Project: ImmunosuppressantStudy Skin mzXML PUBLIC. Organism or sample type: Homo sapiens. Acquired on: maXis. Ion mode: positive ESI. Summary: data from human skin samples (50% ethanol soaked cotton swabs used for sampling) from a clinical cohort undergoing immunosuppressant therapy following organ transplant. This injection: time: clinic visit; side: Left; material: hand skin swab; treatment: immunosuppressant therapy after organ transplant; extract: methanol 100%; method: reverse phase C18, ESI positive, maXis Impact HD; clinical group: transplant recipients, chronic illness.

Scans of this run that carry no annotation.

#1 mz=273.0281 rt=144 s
80.0521 (12), 92.0478 (33), 96.0465 (6), 97.0327 (9), 108.0435 (100), 109.0478 (10), 110.0585 (14), 116.0282 (5), 123.0806 (6), 131.0899 (7), 137.0595 (8), 149.0948 (5), 151.1013 (6), 156.0128 (31), 157.0132 (22), 158.0045 (4), 158.0258 (7), 183.0637 (6), 189.1381 (6), 203.0940 (9), 205.1196 (7), 231.9431 (6)

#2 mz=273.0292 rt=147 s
80.0527 (5), 92.0482 (42), 93.0463 (6), 105.0699 (8), 107.9913 (7), 108.0434 (100), 109.0478 (15), 110.0580 (8), 116.0352 (4), 138.0965 (7), 148.0859 (7), 149.0981 (6), 156.0090 (18), 157.0163 (11), 158.0056 (6), 173.0334 (6), 181.0524 (6), 184.9542 (6)

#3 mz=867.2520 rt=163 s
108.0461 (4), 151.0299 (3), 156.0109 (70), 157.0117 (5), 158.0082 (8), 163.0747 (4), 222.1261 (4), 248.0328 (4), 249.1121 (21), 250.1069 (4), 251.1285 (4), 267.1230 (5), 284.9800 (6), 285.0205 (100), 286.0243 (15), 287.0166 (37), 288.0203 (5), 307.1017 (4), 423.1203 (3), 482.1370 (4), 505.1368 (6), 515.1561 (4), 577.1688 (4), 602.7209 (5), 605.2178 (11), 606.2186 (4), 624.1857 (4), 639.1722 (3)

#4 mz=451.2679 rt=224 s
81.0711 (8), 123.0433 (12), 137.0923 (10), 151.0378 (9), 183.0989 (9), 215.0572 (10), 227.1255 (10), 230.0340 (9), 249.1131 (8), 251.1206 (19), 267.1200 (9), 275.0843 (8), 279.1552 (9), 287.1332 (7), 295.1544 (9), 308.1568 (9), 312.1831 (9), 334.1720 (9), 335.1424 (7), 335.1871 (10), 337.1889 (6), 363.2023 (9), 379.2264 (10), 386.2625 (8), 391.2268 (6), 393.2214 (8), 394.2366 (9), 405.2414 (9), 433.2486 (9), 435.2652 (12), 449.2488 (24), 451.2661 (100)

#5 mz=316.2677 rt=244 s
95.0845 (6), 155.1432 (18), 212.2005 (100), 213.2040 (16)

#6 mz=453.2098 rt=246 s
79.0893 (7), 97.1130 (9), 115.0781 (7), 123.0415 (7), 129.0933 (8), 137.0694 (7), 149.1006 (7), 151.0816 (7), 156.1064 (7), 173.0937 (7), 176.0353 (7), 185.1388 (7), 197.0827 (8), 197.1022 (11), 199.1148 (9), 202.1055 (7), 209.0796 (14), 211.1205 (7), 235.1053 (8), 241.0973 (8), 251.1248 (13), 265.1444 (7), 267.1196 (7), 268.1198 (10), 277.0560 (8), 309.1685 (7), 317.1633 (7), 319.1730 (7), 335.1795 (9), 370.1021 (8), 371.0643 (7), 397.2429 (7), 433.2592 (10), 441.1025 (7), 451.2659 (47), 453.2102 (100)

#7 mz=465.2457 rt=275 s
97.1002 (8), 107.0825 (6), 121.1019 (7), 125.1005 (9), 133.0603 (7), 135.1162 (8), 137.0944 (8), 185.1156 (17), 201.0810 (8), 203.1243 (9), 227.1322 (9), 228.1278 (6), 231.0889 (8), 233.0639 (7), 239.1272 (8), 245.1168 (5), 245.1393 (11), 247.1315 (6), 249.1130 (14), 259.1505 (10), 280.0972 (9), 291.1623 (5), 320.1889 (5), 327.1140 (7), 330.0235 (8), 333.1711 (9), 347.1642 (7), 349.1327 (5), 351.1757 (7), 366.1429 (6), 385.1473 (7), 431.2705 (9), 463.2809 (7), 463.3424 (7), 465.2457 (100)

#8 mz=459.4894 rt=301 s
81.0280 (6), 105.0707 (6), 113.0534 (6), 123.0417 (7), 123.0798 (6), 135.0826 (5), 147.1181 (7), 151.0695 (5), 176.0803 (6), 188.0769 (5), 205.1624 (5), 210.0431 (6), 212.2356 (7), 213.2386 (14), 227.2033 (7), 230.2080 (4), 230.2473 (100), 231.2526 (15), 232.2471 (9), 258.1321 (6), 303.1650 (6), 305.8431 (5), 317.1449 (6), 327.0890 (6), 331.1968 (5), 335.0970 (5), 411.1474 (5), 425.1225 (6), 457.2160 (5), 457.2812 (6)

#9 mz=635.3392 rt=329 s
113.0598 (8), 134.0408 (8), 147.0409 (8), 154.0952 (7), 165.1182 (7), 167.1357 (7), 190.1199 (7), 201.1461 (8), 209.1177 (20), 211.0939 (10), 227.1275 (19), 245.1361 (10), 249.1066 (15), 250.1093 (9), 253.1461 (7), 257.1286 (8), 287.1504 (7), 295.0704 (7), 304.1808 (8), 307.1263 (7), 339.1815 (7), 355.1542 (8), 357.9368 (8), 377.2341 (14), 397.2353 (10), 409.2204 (18), 412.2426 (9), 434.2288 (9), 444.2202 (7), 447.2356 (17), 460.2830 (8), 475.2254 (16), 476.2267 (12), 536.3240 (8), 633.3648 (23), 635.3383 (100)

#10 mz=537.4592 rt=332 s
111.0802 (7), 122.0423 (7), 123.0785 (13), 133.0845 (8), 139.1118 (8), 151.1552 (8), 157.0809 (9), 163.1118 (11), 165.0874 (8), 179.1057 (8), 183.0395 (8), 193.1190 (8), 213.1281 (9), 213.1629 (8), 227.1297 (7), 231.1375 (8), 253.0193 (9), 257.1029 (8), 261.0423 (10), 280.2238 (100), 281.1264 (7), 281.1749 (11), 281.2261 (9), 307.0389 (8), 307.1625 (9), 311.1106 (7), 321.2048 (7), 329.2035 (8), 349.1040 (12), 362.0248 (7), 375.2190 (7), 455.2763 (8), 459.3276 (45), 460.3289 (10), 473.2890 (7), 521.3004 (10)

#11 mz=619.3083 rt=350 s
107.0848 (1), 121.1179 (1), 123.0277 (1), 137.0921 (1), 139.0766 (2), 153.0941 (2), 159.1116 (1), 161.0568 (1), 171.0997 (2), 175.1208 (1), 183.1000 (2), 227.1311 (2), 235.0932 (1), 241.1438 (1), 245.1357 (2), 251.1530 (2), 251.1759 (1), 263.1652 (1), 307.1541 (2), 308.9471 (2), 391.1700 (1), 393.9706 (3), 397.2221 (2), 411.1838 (1), 415.2278 (1), 415.9727 (2), 443.2552 (2), 443.3223 (1), 475.9949 (1), 477.9891 (2), 499.3611 (9), 500.3611 (2), 516.2687 (2), 540.0071 (7), 558.0269 (2), 619.3103 (100)

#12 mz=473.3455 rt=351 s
81.0728 (9), 89.0611 (21), 95.0857 (8), 119.0882 (9), 133.0760 (11), 133.0956 (11), 135.1266 (9), 149.1083 (8), 155.1079 (11), 163.0595 (10), 163.1147 (6), 171.0849 (9), 177.1125 (8), 201.0557 (8), 209.0825 (7), 212.1590 (6), 213.1455 (8), 218.1050 (9), 221.1336 (9), 229.2190 (9), 243.1270 (9), 246.1203 (11), 258.2730 (9), 259.1138 (6), 259.1699 (9), 263.2380 (8), 274.9949 (9), 289.1620 (6), 303.1935 (6), 313.2183 (9), 327.2043 (9), 434.1498 (9), 437.2883 (13), 457.3244 (6), 471.3371 (8), 473.3428 (100)

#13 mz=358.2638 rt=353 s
91.0599 (22), 93.0566 (24), 105.0339 (43), 111.0780 (30), 150.0943 (18), 165.1103 (18), 173.0927 (18), 189.1046 (20), 200.1309 (18), 205.0111 (22), 238.1287 (20), 271.2961 (17), 312.2952 (22), 358.2648 (100)

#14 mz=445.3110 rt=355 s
83.0481 (7), 89.0576 (6), 111.0444 (6), 121.0718 (6), 142.9380 (7), 154.0777 (7), 188.1257 (6), 195.1214 (4), 212.9332 (7), 241.1463 (7), 246.9737 (6), 265.1898 (6), 288.1865 (7), 339.2496 (4), 363.2331 (7), 366.1551 (7), 398.3590 (7), 420.1826 (4), 443.2046 (40), 443.2927 (6), 443.3369 (9), 445.3140 (100)

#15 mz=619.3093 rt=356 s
97.1013 (3), 105.0727 (3), 121.0918 (2), 123.0829 (3), 125.0931 (4), 125.9941 (2), 133.0695 (3), 137.1270 (2), 139.1164 (3), 177.1180 (2), 217.1383 (2), 227.1260 (5), 228.1287 (3), 249.1505 (3), 260.1319 (2), 269.0923 (2), 269.9394 (2), 291.1595 (2), 319.2239 (2), 341.1959 (3), 351.9553 (3), 368.1698 (3), 369.2262 (6), 397.2191 (3), 397.2786 (3), 401.2578 (2), 455.9797 (3), 457.9747 (3), 475.9850 (2), 477.9864 (6), 499.3601 (10), 500.3636 (6), 540.0084 (9), 558.0118 (3), 565.3219 (2), 619.3089 (100)

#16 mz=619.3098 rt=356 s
111.0802 (3), 125.0925 (5), 133.0811 (3), 134.1100 (3), 149.1274 (2), 153.0910 (4), 157.0968 (3), 162.9629 (2), 163.1129 (3), 189.1142 (3), 213.1078 (3), 217.1403 (4), 227.0933 (3), 227.1276 (9), 237.1803 (2), 245.1350 (4), 279.1217 (3), 290.9257 (3), 308.1880 (4), 319.1832 (4), 331.9584 (6), 353.9508 (4), 387.2384 (4), 393.9706 (4), 398.2279 (3), 443.2746 (2), 455.9806 (4), 475.9966 (3), 477.9824 (9), 499.3582 (9), 539.3463 (4), 540.0104 (12), 556.3289 (2), 558.0228 (5), 577.3030 (2), 619.3090 (100)

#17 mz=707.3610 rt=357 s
85.0657 (5), 105.0727 (6), 111.0445 (5), 125.0950 (5), 133.0850 (10), 137.1458 (6), 149.1031 (6), 155.1104 (8), 163.0773 (6), 184.0726 (9), 187.1604 (5), 192.1048 (5), 193.1218 (8), 211.1066 (5), 221.1291 (7), 227.1273 (8), 239.1295 (5), 275.2096 (5), 277.2119 (6), 301.2184 (5), 312.1899 (6), 313.2675 (5), 361.2031 (5), 381.2073 (5), 385.2922 (7), 437.3008 (5), 444.2788 (7), 445.2686 (5), 456.3266 (9), 553.2565 (5), 587.4110 (9), 605.4236 (12), 606.4205 (6), 705.3771 (5), 705.4517 (6), 707.3590 (100)

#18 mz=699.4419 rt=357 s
95.0887 (5), 123.0454 (4), 123.0816 (5), 132.0150 (4), 133.0854 (8), 147.0844 (4), 149.0934 (4), 159.1091 (4), 164.8802 (4), 169.1032 (4), 169.1977 (4), 205.1225 (4), 215.1242 (5), 216.1097 (4), 227.1256 (7), 237.1404 (4), 281.1316 (4), 283.1439 (4), 295.1622 (4), 305.1436 (5), 311.2933 (4), 366.1744 (4), 371.2396 (4), 415.2341 (4), 452.2730 (6), 491.3333 (4), 492.3138 (4), 583.4385 (5), 584.4374 (5), 587.3707 (4), 600.4641 (12), 605.4229 (100), 606.4306 (24), 697.3927 (7), 697.4307 (6), 699.4410 (46)

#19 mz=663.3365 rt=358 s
107.0906 (4), 108.0888 (4), 109.0267 (4), 124.1192 (4), 127.1482 (4), 137.1343 (4), 149.1300 (4), 153.0538 (4), 184.0747 (13), 185.1200 (4), 189.1166 (7), 205.1614 (4), 215.1478 (4), 227.1232 (5), 228.1381 (4), 229.1512 (5), 231.1408 (4), 241.1905 (4), 243.1925 (5), 249.1383 (4), 253.1431 (6), 267.1754 (5), 278.2250 (5), 321.2458 (4), 326.1572 (4), 385.2847 (4), 393.2646 (4), 485.7525 (4), 490.3719 (4), 536.3228 (4), 539.2939 (4), 543.3881 (8), 544.3768 (4), 563.4064 (7), 661.3555 (8), 663.3361 (100)

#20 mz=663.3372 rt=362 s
95.0849 (3), 111.0299 (2), 117.0888 (2), 163.0394 (2), 177.1673 (2), 184.0754 (5), 187.1116 (2), 197.1389 (2), 214.1267 (2), 219.1358 (4), 223.1306 (2), 237.1100 (3), 237.1836 (2), 243.1393 (2), 257.2022 (2), 293.2127 (3), 331.2806 (2), 366.1434 (3), 383.2609 (2), 390.2336 (2), 390.2847 (3), 391.2453 (4), 392.2346 (2), 393.2621 (3), 395.1388 (2), 423.3224 (3), 436.3190 (2), 543.3854 (3), 544.3281 (3), 544.3901 (5), 561.3923 (5), 563.3992 (3), 564.4025 (2), 638.7991 (3), 661.3235 (3), 663.3358 (100)

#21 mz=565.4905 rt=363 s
95.0207 (8), 109.1077 (8), 112.0457 (9), 123.0830 (11), 137.1318 (9), 158.1109 (10), 167.1099 (9), 171.1018 (10), 183.0988 (9), 189.1162 (9), 211.0889 (10), 225.1937 (10), 227.1272 (11), 231.1376 (8), 239.2463 (8), 246.2297 (9), 277.0628 (9), 277.0959 (12), 279.2316 (8), 291.1947 (13), 293.1374 (9), 293.2132 (17), 294.2390 (100), 295.2107 (15), 295.2476 (27), 299.1414 (10), 330.2409 (9), 337.2038 (9), 353.2465 (9), 391.1924 (9), 407.2481 (10), 415.2117 (10), 429.3196 (11), 489.3204 (9), 527.9586 (9), 563.3519 (15)

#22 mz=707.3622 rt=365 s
111.1159 (3), 123.0786 (4), 133.0844 (3), 135.1221 (3), 139.1072 (3), 147.1106 (3), 153.1302 (3), 165.0927 (3), 189.1131 (3), 193.0804 (3), 205.1266 (3), 215.1419 (3), 221.1568 (3), 221.1834 (3), 244.0285 (3), 263.1477 (3), 281.1406 (3), 291.1960 (3), 365.1361 (18), 366.1327 (4), 430.2791 (3), 437.2636 (3), 465.2500 (3), 472.2545 (3), 505.3681 (3), 566.3317 (3), 587.4185 (4), 588.4127 (3), 605.4197 (8), 606.4270 (4), 607.4225 (6), 608.4445 (3), 703.4166 (3), 705.3917 (4), 705.4284 (7), 707.3602 (100)

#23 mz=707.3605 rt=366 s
94.0758 (3), 99.0776 (3), 111.0781 (3), 119.0818 (3), 133.0857 (3), 137.0445 (3), 163.0748 (3), 177.0930 (4), 203.1054 (3), 209.0803 (3), 227.1204 (3), 250.1356 (3), 253.1416 (4), 281.1718 (3), 304.2365 (3), 311.1494 (3), 327.2440 (3), 349.1674 (3), 359.2114 (3), 369.1912 (3), 381.2338 (3), 384.1778 (4), 431.2338 (3), 437.3363 (3), 449.2417 (3), 451.2573 (3), 463.1200 (3), 465.2933 (3), 529.2590 (3), 587.4116 (4), 589.3853 (3), 605.4330 (3), 606.4374 (5), 607.4296 (8), 705.4120 (4), 707.3607 (100)

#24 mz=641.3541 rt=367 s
81.0693 (5), 99.0430 (5), 109.0599 (5), 123.0786 (5), 136.0751 (5), 139.1119 (4), 159.1142 (4), 161.0215 (4), 161.1327 (4), 171.0823 (5), 181.0566 (4), 191.0767 (4), 193.1108 (5), 211.1500 (5), 227.1344 (6), 253.1335 (5), 264.1825 (5), 266.1573 (5), 281.1918 (6), 301.1874 (4), 349.2232 (4), 383.0947 (5), 399.1587 (4), 416.6942 (5), 420.3077 (5), 424.3388 (4), 483.2783 (5), 518.3207 (5), 561.3973 (100), 562.3992 (52), 563.4077 (10), 571.3947 (4), 637.3851 (4), 638.4011 (6), 639.3682 (17), 639.4191 (8)

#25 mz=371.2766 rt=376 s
88.0746 (4), 107.0716 (4), 122.0346 (5), 157.0882 (5), 179.1402 (4), 199.1625 (5), 203.0994 (5), 245.2273 (5), 268.2617 (30), 269.2514 (5), 283.2629 (35), 284.2683 (8), 297.0986 (4), 311.2930 (4), 351.1419 (5), 368.4225 (4), 369.3111 (6), 369.4291 (9), 371.2756 (100)

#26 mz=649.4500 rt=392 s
89.0614 (4), 121.0663 (4), 133.0855 (3), 137.1227 (3), 159.1043 (3), 163.1047 (3), 167.1075 (3), 188.0881 (3), 244.2030 (3), 261.2191 (4), 262.2281 (4), 285.1867 (3), 287.2398 (3), 305.2476 (4), 369.2183 (4), 373.2548 (3), 395.3527 (3), 399.2372 (3), 491.3045 (4), 498.7823 (3), 512.8273 (3), 515.3965 (3), 527.3981 (4), 531.3002 (2), 550.3008 (2), 600.6409 (3), 607.3458 (7), 633.4360 (4), 647.3422 (78), 647.4731 (3), 649.4495 (100)

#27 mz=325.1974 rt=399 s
184.2061 (10), 186.2216 (100), 187.2250 (13)

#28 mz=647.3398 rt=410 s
87.0442 (2), 109.0994 (2), 116.9982 (2), 133.0851 (2), 143.0912 (2), 149.1362 (2), 159.1091 (2), 159.1306 (2), 173.1226 (2), 173.1593 (2), 177.1241 (2), 182.0843 (2), 184.0689 (3), 185.1362 (2), 213.1165 (4), 245.1349 (2), 265.2094 (2), 283.2324 (2), 283.2625 (2), 293.2430 (2), 307.2065 (3), 319.0249 (2), 329.2102 (2), 341.0397 (2), 349.2306 (2), 379.3075 (2), 405.3533 (2), 484.3091 (2), 496.3252 (2), 527.3951 (7), 528.3889 (3), 529.4055 (2), 530.4139 (2), 567.3867 (2), 645.4130 (3), 647.3398 (100)

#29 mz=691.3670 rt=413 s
91.0544 (5), 93.0703 (4), 97.1046 (8), 107.9688 (4), 124.0793 (5), 153.0564 (5), 164.1219 (6), 184.0726 (10), 185.0091 (5), 189.1144 (7), 199.1573 (4), 201.1633 (7), 213.1119 (5), 215.1537 (5), 227.1286 (6), 231.1711 (5), 245.1313 (5), 250.1201 (4), 257.1640 (4), 283.2562 (11), 291.2280 (4), 293.1397 (6), 305.1614 (5), 348.2900 (8), 359.2231 (6), 363.2126 (5), 369.1800 (5), 387.2706 (7), 405.2937 (5), 452.3116 (7), 479.2654 (5), 571.4105 (7), 590.4376 (6), 688.5701 (4), 689.4479 (11), 691.3681 (100)

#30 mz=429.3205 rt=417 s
83.0505 (3), 109.1006 (4), 129.0543 (3), 311.2944 (100), 312.2978 (26), 324.3259 (51), 325.3286 (18)

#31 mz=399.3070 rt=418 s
86.0641 (3), 95.0852 (2), 100.1230 (3), 109.0994 (3), 183.0746 (3), 198.0289 (2), 199.0082 (2), 248.8804 (3), 264.2018 (2), 270.2863 (3), 283.2549 (2), 296.2939 (4), 297.2948 (6), 304.1704 (3), 309.2728 (4), 311.2955 (19), 312.3026 (4), 399.3081 (100)

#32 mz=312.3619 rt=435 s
95.0865 (7), 133.1015 (6), 146.0702 (4), 149.1028 (5), 211.0859 (5), 225.1081 (4), 228.1525 (6), 272.1552 (6), 312.3610 (100)

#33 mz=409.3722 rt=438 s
85.1007 (34), 89.0592 (51), 95.0849 (30), 109.0641 (28), 109.1005 (32), 113.0917 (29), 129.0505 (38), 133.0843 (100), 145.1003 (29), 151.1015 (32), 156.9987 (31), 195.1238 (77), 205.1712 (34), 223.1021 (33), 251.0511 (56), 251.1762 (32), 283.2629 (29), 311.3019 (43), 327.0769 (34), 327.1182 (28), 397.4222 (31)

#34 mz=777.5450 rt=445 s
87.0443 (13), 89.0586 (34), 97.0992 (8), 113.0592 (9), 117.0911 (23), 124.0790 (11), 131.0693 (7), 133.0858 (100), 134.0878 (9), 142.0895 (7), 155.1019 (13), 177.1120 (68), 199.1236 (6), 221.1389 (27), 223.1529 (6), 225.2576 (10), 232.1279 (7), 239.1479 (8), 243.1521 (8), 265.1658 (8), 283.1768 (14), 289.1645 (6), 313.3115 (28), 327.1988 (10), 333.1877 (10), 357.3344 (10), 377.2156 (10), 397.2423 (6), 421.2417 (7), 427.3044 (7), 457.3203 (8), 463.2511 (7), 481.2639 (7), 775.5026 (7), 775.5936 (7), 777.5512 (6)

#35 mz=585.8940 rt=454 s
89.0592 (4), 133.0861 (4), 584.3819 (100), 585.8892 (7)

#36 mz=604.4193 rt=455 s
87.0422 (9), 89.0584 (29), 102.0668 (14), 117.0889 (12), 133.0856 (100), 134.0851 (8), 166.0892 (9), 175.0966 (13), 177.1125 (41), 199.0953 (9), 221.1374 (18), 265.1618 (13), 283.1758 (31), 289.1634 (9), 331.1654 (9), 333.1876 (21), 377.2133 (25), 378.2178 (13), 399.2690 (13), 421.2407 (17), 441.3183 (9), 443.2979 (8), 457.3147 (9), 485.3451 (9), 569.3118 (14)

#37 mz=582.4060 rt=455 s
89.0600 (51), 102.0673 (7), 117.0911 (10), 131.0716 (9), 133.0862 (100), 144.0776 (7), 177.1122 (61), 188.1015 (8), 221.1385 (20), 239.1485 (11), 283.1747 (20), 289.1616 (15), 331.1739 (7), 333.1882 (31), 375.1985 (13), 377.2154 (28), 378.2172 (9), 419.2246 (8), 421.2398 (17), 443.2955 (7), 457.3127 (10), 463.2516 (7), 485.3455 (7), 569.3121 (14)

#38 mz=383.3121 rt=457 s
107.0847 (9), 111.0402 (7), 125.0593 (7), 145.0420 (7), 183.1175 (7), 193.1300 (7), 228.2129 (7), 275.2556 (7), 309.1684 (7), 337.3820 (6), 381.3473 (5), 383.3121 (100)

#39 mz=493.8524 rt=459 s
89.0596 (77), 102.0662 (18), 117.0899 (11), 133.0862 (100), 177.1125 (64), 221.1396 (23), 283.1746 (11), 289.1629 (16), 333.1894 (43), 334.1940 (8), 377.2163 (31), 378.2198 (9), 399.2741 (9), 419.2258 (9), 421.2391 (15), 437.2349 (10), 455.3358 (14), 463.2534 (9), 481.2630 (33), 482.2652 (14), 485.3451 (19)

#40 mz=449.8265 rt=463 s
80.0524 (38), 83.0849 (29), 89.0598 (44), 123.0811 (28), 123.1208 (29), 129.0507 (29), 133.0882 (100), 155.0686 (29), 155.0987 (29), 177.1128 (69), 205.1601 (29), 205.1915 (29), 220.1219 (29), 221.1364 (41), 223.1072 (31), 289.1652 (38), 331.1651 (29), 333.1891 (39), 334.1871 (52), 351.1842 (31), 377.2141 (96), 377.2711 (29), 377.3601 (28), 389.3338 (38), 393.2141 (28), 427.2738 (31), 437.2391 (85), 441.3150 (54)
